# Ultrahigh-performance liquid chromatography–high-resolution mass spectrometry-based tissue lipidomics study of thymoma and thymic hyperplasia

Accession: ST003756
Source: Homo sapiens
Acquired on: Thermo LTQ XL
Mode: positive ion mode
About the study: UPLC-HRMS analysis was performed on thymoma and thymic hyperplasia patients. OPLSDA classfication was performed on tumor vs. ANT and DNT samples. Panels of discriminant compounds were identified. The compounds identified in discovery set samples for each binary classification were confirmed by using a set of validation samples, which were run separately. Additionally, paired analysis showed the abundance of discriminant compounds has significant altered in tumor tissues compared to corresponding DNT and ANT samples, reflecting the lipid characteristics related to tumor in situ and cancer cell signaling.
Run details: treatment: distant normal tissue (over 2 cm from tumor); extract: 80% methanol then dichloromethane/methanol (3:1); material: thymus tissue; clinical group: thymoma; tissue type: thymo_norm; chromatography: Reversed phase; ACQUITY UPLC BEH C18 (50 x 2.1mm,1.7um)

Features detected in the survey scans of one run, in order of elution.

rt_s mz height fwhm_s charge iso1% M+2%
559 103.122 1.2e4 15 - - -
559 100.111 1.1e4 20 - - -
559 324.216 9.4e3 13 - - -
560 104.106 9.8e3 16 - - -
560 437.344 6.4e3 17 - - -
560 150.112 4.7e3 15 - - -
561 566.549 2.2e4 12 - - -
561 538.526 5.5e3 8 - - -
562 194.060 5.2e3 23 - - -
562 384.934 5.1e3 22 - - -
564 787.534 1.2e4 7 - - -
565 760.610 5.7e3 9 - - -
565 787.076 5.6e3 14 1 60 -
566 822.081 6.8e3 10 - - -
566 582.591 5.8e3 14 - - -
566 943.562 5.8e3 16 - - -
566 283.018 4.8e3 37 - - -
567 786.488 2.0e4 19 - - -
567 786.725 1.8e4 6 1 59 41
567 786.444 1.6e4 18 - - -
567 786.352 1.1e4 17 - - -
567 874.571 1.0e4 15 1 51 -
567 787.727 9.9e3 10 1 42 -
567 537.533 6.8e3 11 - - -
567 786.946 6.7e3 12 - - -
567 786.217 6.2e3 13 - - -
567 1036.545 5.6e3 14 - - -
568 786.501 3.0e4 12 1 53 27
568 809.582 2.7e4 17 - - -
568 692.520 2.7e4 12 1 39 -
568 786.124 5.9e3 14 - - -
568 786.197 5.4e3 9 - - -
568 788.487 5.0e3 8 2 97 -
568 786.905 4.9e3 23 - - -
568 786.060 4.9e3 12 - - -
569 786.534 4.9e4 12 1 42 24
569 786.553 4.8e4 16 - - -
569 786.396 1.3e4 10 3 119 -
569 787.817 1.0e4 7 - - -
569 821.579 1.0e4 9 1 55 -
569 786.322 9.4e3 18 2 112 -
569 786.205 9.1e3 9 1 50 -
569 786.880 8.7e3 16 2 54 -
569 786.867 8.4e3 19 2 56 -
569 786.149 7.5e3 11 1 60 -
569 787.884 6.7e3 12 - - -
569 197.154 6.3e3 15 - - -
569 787.021 5.9e3 13 - - -
569 786.993 5.4e3 8 3 105 -
569 788.909 5.3e3 8 - - -
569 787.124 4.9e3 13 3 182 -
570 840.572 7.6e4 23 1 55 14
570 786.665 6.6e4 11 1 33 14
570 786.544 4.6e4 17 1 45 27
570 902.565 3.3e4 15 1 51 14
570 789.627 1.6e4 10 - - -
570 786.372 1.1e4 13 3 212 -
570 786.296 9.9e3 11 2 114 -
570 786.840 8.8e3 18 - - -
570 786.287 8.5e3 18 1 61 -
570 787.870 7.8e3 14 1 68 -
570 786.236 7.4e3 8 - - -
570 787.953 6.3e3 9 - - -
570 787.918 6.2e3 10 1 68 -
570 787.928 6.0e3 6 1 71 -
570 806.072 5.5e3 10 - - -
570 787.834 5.4e3 17 - - -
570 787.035 5.4e3 12 3 87 -
570 788.840 5.1e3 10 3 138 -
570 787.133 5.0e3 5 - - -
570 787.897 4.8e3 8 - - -
571 196.778 1.3e4 13 - - -
571 786.280 1.1e4 13 2 121 -
571 797.587 1.1e4 8 2 114 -
571 273.493 1.1e4 21 - - -
571 786.918 1.1e4 13 2 66 -
571 787.743 1.1e4 14 1 43 -
571 970.553 1.0e4 18 - - -
571 786.247 9.4e3 12 - - -
571 786.928 8.4e3 20 2 85 -
571 429.307 8.0e3 7 - - -
571 786.964 7.6e3 6 2 144 -
571 942.559 7.6e3 18 - - -
571 786.101 5.5e3 10 - - -
571 787.280 4.7e3 17 2 153 -
572 808.578 5.9e4 17 - - -
572 196.652 2.5e4 21 - - -
572 196.819 1.6e4 24 - - -
572 786.362 1.3e4 14 2 71 -
572 592.564 1.3e4 16 - - -
572 787.755 1.2e4 15 1 46 -
572 198.705 9.4e3 24 - - -
572 786.229 8.4e3 10 - - -
572 787.006 7.9e3 9 - - -
572 785.604 7.4e3 13 2 82 -
572 824.553 7.4e3 14 1 60 -
572 798.591 7.0e3 12 - - -
572 198.699 6.8e3 24 - - -
572 786.138 5.9e3 12 1 76 -
572 780.235 4.9e3 16 - - -
573 789.546 1.2e4 15 - - -
573 787.715 1.1e4 18 1 70 -
573 786.330 1.0e4 15 2 111 -
573 786.264 8.6e3 12 - - -
573 787.442 7.8e3 13 3 121 -
573 786.305 6.9e3 14 - - -
573 787.398 6.7e3 9 - - -
573 786.188 6.6e3 10 - - -
573 786.982 5.7e3 14 1 77 91
573 787.859 5.6e3 9 - - -
573 793.047 5.0e3 18 - - -
574 786.513 3.2e4 14 1 46 -
574 786.683 2.8e4 17 1 45 -
574 787.705 1.5e4 17 - - -
574 786.436 1.5e4 8 3 112 -
574 786.274 7.0e3 20 - - -
574 786.255 6.4e3 16 - - -
574 785.973 5.9e3 13 3 159 -
574 971.556 5.8e3 15 - - -
575 786.471 1.9e4 8 1 54 -
575 786.404 1.5e4 15 1 34 -
575 196.903 1.1e4 20 - - -
575 786.847 1.1e4 12 2 54 -
575 787.472 8.6e3 8 - - -
575 787.409 7.0e3 9 - - -
575 786.646 7.5e4 17 1 40 9
575 609.602 2.0e4 39 - - -
575 794.810 6.9e3 21 - - -
575 429.301 6.9e3 5 - - -
575 618.192 5.1e3 7 - - -
575 787.780 5.0e3 6 - - -
576 564.544 2.9e4 17 1 34 -
576 196.821 1.7e4 15 - - -
576 198.702 9.7e3 25 - - -
577 824.613 7.2e3 19 - - -
577 787.389 6.3e3 5 - - -
577 965.923 5.4e3 7 - - -
577 945.755 5.1e3 17 - - -
579 745.620 2.1e4 15 1 54 -
579 786.747 9.8e3 7 2 57 -
580 787.669 1.3e4 6 - - -
580 768.618 1.1e4 15 1 28 -
580 660.554 1.0e4 12 - - -
580 856.524 8.7e3 16 - - -
580 752.557 6.6e3 20 1 73 -
580 769.619 5.6e3 9 - - -
580 973.496 4.8e3 19 - - -
581 728.602 2.9e4 13 1 43 -
581 721.545 1.2e4 16 - - -
581 610.606 8.5e3 26 - - -
581 772.563 7.6e3 12 - - -
581 718.517 6.4e3 14 - - -
581 429.312 6.1e3 18 - - -
581 740.518 5.7e3 16 - - -
582 944.752 5.2e3 29 - - -
583 540.533 4.7e4 13 1 30 -
583 658.538 2.3e4 13 1 60 -
583 750.601 2.2e4 15 1 50 -
583 192.141 6.8e3 16 - - -
583 718.508 6.1e3 10 - - -
583 718.576 5.1e3 9 - - -
584 790.531 1.8e4 20 1 59 -
584 758.605 1.6e4 17 1 44 -
584 884.519 1.2e4 15 1 63 -
584 585.591 1.0e4 14 1 42 -
584 591.563 6.9e3 14 - - -
584 768.634 6.4e3 14 1 49 -
584 768.469 6.1e3 11 - - -
584 768.680 5.6e3 6 - - -
585 686.570 2.1e4 13 1 43 -
585 820.617 1.7e4 14 1 62 -
585 768.626 7.8e3 16 - - -
585 972.492 7.6e3 18 - - -
585 768.610 7.5e3 18 - - -
585 768.479 6.9e3 14 - - -
585 627.496 6.8e3 13 - - -
585 628.502 5.8e3 7 - - -
585 773.659 5.6e3 10 - - -
586 644.595 9.1e3 14 1 41 -
586 577.495 8.8e3 19 - - -
586 786.496 5.2e3 5 - - -
587 796.571 1.5e4 14 - - -
587 684.554 1.1e4 15 1 44 -
587 627.507 6.7e3 13 - - -
587 432.236 4.7e3 37 - - -
588 688.585 9.9e3 12 1 50 -
588 768.494 8.4e3 18 - - -
588 122.125 6.9e3 9 - - -
588 825.615 5.2e3 6 - - -
589 796.618 4.5e4 16 1 47 12
589 712.585 1.4e4 14 1 48 -
589 590.560 1.3e4 21 - - -
589 198.706 7.6e3 18 - - -
589 624.554 6.2e3 12 1 33 -
590 822.633 9.9e3 18 1 50 -
592 882.603 2.7e4 14 1 43 15
592 635.617 1.7e4 19 1 40 -
592 784.582 1.3e4 15 1 56 -
592 167.012 1.0e4 24 - - -
594 776.614 4.0e4 15 1 36 13
594 568.564 4.9e3 13 - - -
598 103.122 1.7e4 25 - - -
598 640.621 1.3e4 12 1 41 -
598 650.569 6.2e3 17 - - -
598 826.629 5.6e3 17 1 55 -
598 972.783 5.3e3 22 - - -
601 145.169 7.1e4 47 - - -
601 718.572 1.5e4 19 1 37 -
602 196.821 8.8e3 11 - - -
603 522.595 1.8e4 18 1 28 -
604 776.556 6.1e3 14 - - -
606 103.111 2.5e4 41 - - -
608 770.568 3.9e4 15 1 45 -
608 552.533 1.7e4 15 1 31 -
609 712.232 1.3e4 17 1 52 34
609 790.611 5.5e3 21 - - -
610 815.623 3.1e4 15 - - -
610 744.588 1.6e4 14 - - -
610 812.653 1.5e4 15 1 51 -
610 198.705 6.0e3 10 - - -
610 813.576 5.2e3 13 - - -
611 603.512 9.7e3 13 - - -
611 597.589 7.4e3 12 - - -
612 878.549 6.3e3 29 1 36 -
612 834.594 5.1e3 15 - - -
613 838.629 3.2e4 22 1 51 -
613 766.533 1.5e4 17 1 51 -
613 860.519 1.1e4 17 1 44 -
613 196.815 1.0e4 8 - - -
613 603.501 1.0e4 11 - - -
613 540.533 7.4e3 14 - - -
613 682.361 4.8e3 56 - - -
614 813.645 1.0e4 14 - - -
614 605.520 6.8e3 18 - - -
614 948.492 6.8e3 25 1 58 -
614 794.585 6.7e3 14 1 38 -
614 791.588 6.3e3 15 1 81 -
615 745.590 6.4e3 19 - - -
615 198.711 5.2e3 6 - - -
616 812.542 1.4e4 25 1 37 -
616 604.493 5.0e3 6 - - -
618 877.545 1.3e4 24 - - -
618 835.613 1.2e4 33 - - -
618 604.504 6.0e3 16 - - -
618 198.708 5.7e3 11 - - -
618 882.500 5.5e3 19 - - -
619 816.571 2.3e4 53 - - -
619 196.817 9.6e3 14 - - -
621 605.498 5.0e3 14 - - -
622 797.650 1.3e4 15 1 66 -
622 817.574 1.1e4 47 - - -
622 196.819 9.2e3 6 - - -
623 824.612 1.3e4 16 1 54 -
623 813.539 4.8e3 34 - - -
625 802.629 1.6e4 18 1 50 -
625 198.704 4.7e3 6 - - -
627 746.637 8.2e3 21 - - -
627 762.599 6.2e3 20 - - -
628 531.348 5.0e3 83 - - -
629 196.822 7.6e3 16 - - -
629 829.675 5.6e3 15 1 53 -
629 605.508 5.2e3 8 - - -
631 771.634 1.3e4 17 - - -
631 460.267 9.2e3 118 - - -
631 586.538 7.9e3 14 1 39 -
631 720.564 6.9e3 21 - - -
631 768.584 4.8e3 12 - - -
632 804.571 5.0e3 38 - - -
633 778.571 1.4e4 17 1 46 -
633 198.703 5.6e3 6 - - -
634 662.570 2.0e4 14 1 35 9
634 634.538 1.5e4 16 1 44 -
634 550.626 6.7e3 34 - - -
636 720.610 7.1e3 10 - - -
636 747.582 5.2e3 17 - - -
636 790.528 4.7e3 7 - - -
637 754.572 2.6e4 16 1 37 13
637 689.588 1.3e4 19 - - -
639 746.643 5.8e3 7 1 44 -
640 822.633 1.4e4 20 1 53 -
641 734.568 3.4e4 19 1 35 -
641 688.585 3.0e4 17 - - -
641 660.554 2.6e4 17 1 40 -
641 480.306 8.8e3 18 1 31 -
641 196.817 7.5e3 33 - - -
641 151.061 4.8e3 66 - - -
642 612.554 5.9e4 17 - - -
642 746.574 6.1e3 8 - - -
645 145.169 6.9e4 18 1 5 -
645 584.523 3.0e4 15 1 27 6
645 502.291 1.4e4 15 - - -
646 596.617 5.0e3 14 - - -
647 613.557 1.6e4 18 - - -
647 714.601 9.7e3 20 - - -
647 686.569 7.9e3 15 1 37 -
647 796.585 5.2e3 22 1 42 -
650 524.537 1.0e4 14 - - -
650 715.604 5.4e3 11 - - -
652 194.117 5.1e3 46 - - -
653 145.169 8.0e4 9 - - -
653 800.614 3.1e4 18 - - -
653 688.605 6.9e3 12 - - -
653 848.649 5.2e3 16 - - -
655 122.096 7.9e3 58 - - -
656 116.106 1.1e4 73 - - -
657 752.557 4.1e4 17 1 33 -
657 116.143 3.9e4 87 - - -
657 801.617 1.5e4 20 - - -
660 139.122 1.2e4 85 - - -
661 111.091 3.1e4 65 - - -
661 702.540 1.2e4 21 - - -
662 550.554 8.2e4 14 1 27 3
662 595.612 2.0e4 15 1 35 -
662 437.344 1.1e4 88 - - -
662 798.633 7.8e3 20 - - -
664 324.216 2.6e4 58 - - -
664 948.782 5.1e3 48 - - -
664 294.981 5.0e3 72 - - -
665 622.611 2.1e4 18 1 38 12
665 732.551 1.5e4 20 1 40 -
665 196.154 5.1e3 65 - - -
667 143.154 8.2e3 39 - - -
668 668.581 7.8e3 21 1 51 -
670 782.565 5.7e3 16 1 52 -
670 1080.736 5.3e3 16 - - -
672 478.291 1.8e4 15 - - -
675 615.493 2.1e4 15 1 33 -
675 663.475 5.2e3 17 1 37 -
676 102.129 5.7e3 8 - - -
679 132.101 8.6e4 11 - - -
679 631.467 1.0e4 14 1 36 -
680 150.112 7.2e3 27 - - -
680 196.813 6.8e3 15 - - -
683 657.483 9.0e3 15 1 41 -
684 145.169 7.4e4 43 - - -
684 704.556 1.6e4 21 1 45 -
684 660.575 8.9e3 19 - - -
685 689.490 5.1e3 15 1 43 -
686 641.509 1.8e4 16 1 41 -
687 688.606 1.6e4 23 - - -
687 734.603 7.1e3 19 1 39 -
689 504.511 6.2e3 20 1 33 -
689 636.533 5.5e3 18 1 39 -
691 754.573 3.9e4 14 1 33 10
691 638.559 2.0e4 7 - - -
691 780.587 1.5e4 16 1 40 -
691 689.609 6.7e3 19 - - -
694 946.767 5.8e3 56 - - -
695 728.557 2.5e4 18 1 48 -
696 762.548 6.4e3 8 1 49 -
697 762.560 1.2e4 18 1 27 -
700 196.807 9.0e3 8 - - -
700 548.537 5.4e3 16 - - -
701 784.580 8.9e3 15 1 42 -
701 878.566 5.1e3 16 - - -
702 611.607 3.6e4 12 1 33 -
702 762.533 6.5e3 11 - - -
703 762.578 1.7e4 9 - - -
703 759.593 8.3e3 16 1 72 22
703 759.571 6.6e3 16 1 31 -
704 762.568 1.8e4 16 1 37 -
704 196.810 9.8e3 6 - - -
704 781.617 7.4e3 20 1 49 -
704 760.667 6.7e3 17 - - -
705 762.634 2.7e4 11 1 29 14
705 829.596 1.2e4 17 1 43 -
705 762.540 6.6e3 16 - - -
705 762.671 6.3e3 17 1 56 -
705 760.607 5.5e3 21 - - -
705 974.798 4.8e3 19 - - -
706 864.644 8.1e3 17 1 54 -
706 788.523 5.2e3 7 - - -
707 662.570 7.2e3 17 - - -
708 788.663 1.5e4 24 - - -
708 788.547 1.4e4 21 1 53 -
708 788.690 1.4e4 13 1 36 -
708 198.699 6.1e3 29 - - -
708 788.381 5.0e3 12 - - -
708 788.834 4.8e3 14 - - -
709 762.642 1.8e4 19 - - -
709 789.704 6.2e3 13 - - -
710 273.493 7.8e3 24 - - -
710 789.538 5.7e3 15 - - -
711 198.695 9.5e3 4 - - -
711 197.156 9.3e3 22 - - -
711 197.407 4.8e3 21 - - -
712 196.813 1.1e4 13 - - -
712 918.683 5.2e3 16 1 75 -
712 198.697 4.8e3 13 - - -
713 788.587 3.7e4 21 1 59 17
713 788.641 3.6e4 22 1 58 14
713 788.577 2.9e4 23 1 76 22
713 838.628 1.6e4 18 1 46 -
713 788.536 9.9e3 15 - - -
713 811.701 8.5e3 23 1 50 -
713 789.693 6.3e3 12 - - -
713 788.720 6.2e3 24 1 60 -
713 788.446 6.2e3 19 3 87 -
714 810.595 2.5e4 19 - - -
714 788.557 1.7e4 20 1 43 -
